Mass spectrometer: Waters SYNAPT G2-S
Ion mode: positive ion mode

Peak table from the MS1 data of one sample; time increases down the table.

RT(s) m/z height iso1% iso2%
1141 318.942 2.1e2 - -
1142 278.097 2.8e2 - -
1142 180.975 2.5e2 - -
1142 343.008 2.2e2 - -
1143 327.377 3.4e2 - -
1143 342.012 3.3e2 - -
1143 115.956 2.4e2 - -
1144 522.584 4.2e2 - -
1144 357.061 2.8e2 - -
1144 344.977 2.4e2 - -
1144 360.321 2.3e2 - -
1145 363.365 3.9e2 - -
1145 202.963 2.9e2 - -
1145 326.960 2.6e2 - -
1145 703.518 2.3e2 - -
1145 343.988 2.1e2 - -
1147 143.028 4.9e2 - -
1147 245.011 4.5e2 - -
1147 452.909 3.6e2 - -
1147 159.012 2.3e2 - -
1148 232.916 5.0e2 - -
1148 262.977 4.7e2 - -
1148 258.963 3.9e2 - -
1148 322.985 2.8e2 - -
1148 836.206 2.8e2 - -
1148 158.994 2.4e2 - -
1149 240.228 3.2e2 - -
1149 709.119 2.2e2 - -
1149 372.936 2.1e2 - -
1150 125.024 4.2e2 - -
1150 763.196 3.8e2 - -
1150 530.526 3.6e2 - -
1150 241.987 3.3e2 - -
1150 402.405 2.9e2 - -
1150 200.986 2.6e2 - -
1150 165.112 2.1e2 - -
1151 209.150 3.2e2 - -
1151 519.131 2.2e2 - -
1152 226.176 4.8e2 - -
1152 365.152 3.5e2 - -
1153 176.949 3.6e2 - -
1153 348.323 3.4e2 - -
1153 116.984 3.2e2 - -
1153 190.907 2.7e2 - -
1153 127.073 2.6e2 - -
1153 786.215 2.6e2 - -
1153 474.451 2.1e2 - -
1154 405.012 3.3e2 - -
1154 725.217 2.9e2 - -
1155 837.217 3.9e2 - -
1155 209.169 3.1e2 - -
1155 278.950 3.0e2 - -
1155 257.956 2.8e2 - -
1155 792.665 2.7e2 - -
1155 408.353 2.2e2 - -
1155 764.206 2.1e2 - -
1156 172.940 3.8e2 - -
1156 126.020 3.2e2 - -
1157 614.179 2.2e2 - -
1158 681.562 3.6e2 - -
1158 376.926 2.4e2 - -
1158 500.468 2.2e2 - -
1159 708.120 3.9e2 - -
1159 418.235 3.7e2 - -
1159 803.225 2.7e2 - -
1159 707.583 2.3e2 - -
1159 346.340 2.2e2 - -
1159 519.132 2.1e2 - -
1160 361.017 2.3e2 - -
1160 166.082 2.2e2 - -
1161 255.976 3.0e2 - -
1161 194.076 2.4e2 - -
1161 394.433 2.3e2 - -
1163 260.951 4.8e2 - -
1163 258.275 4.4e2 - -
1163 782.143 3.8e2 - -
1163 339.966 2.3e2 - -
1163 127.073 2.2e2 - -
1164 689.187 4.6e2 - -
1164 259.936 3.0e2 - -
1164 305.032 2.6e2 - -
1164 430.080 2.1e2 - -
1165 786.225 2.6e2 - -
1165 516.539 2.5e2 - -
1165 703.527 2.1e2 - -
1166 522.588 5.1e2 - -
1166 280.093 2.9e2 - -
1166 321.122 2.1e2 - -
1167 436.938 5.2e2 - -
1167 785.218 3.1e2 - -
1167 221.081 2.7e2 - -
1167 332.919 2.6e2 - -
1167 371.058 2.4e2 - -
1168 420.961 4.3e2 - -
1168 150.110 4.1e2 - -
1168 234.912 2.5e2 - -
1168 134.940 2.4e2 - -
1168 296.952 2.2e2 - -
1169 803.235 3.5e2 - -
1169 307.058 2.8e2 - -
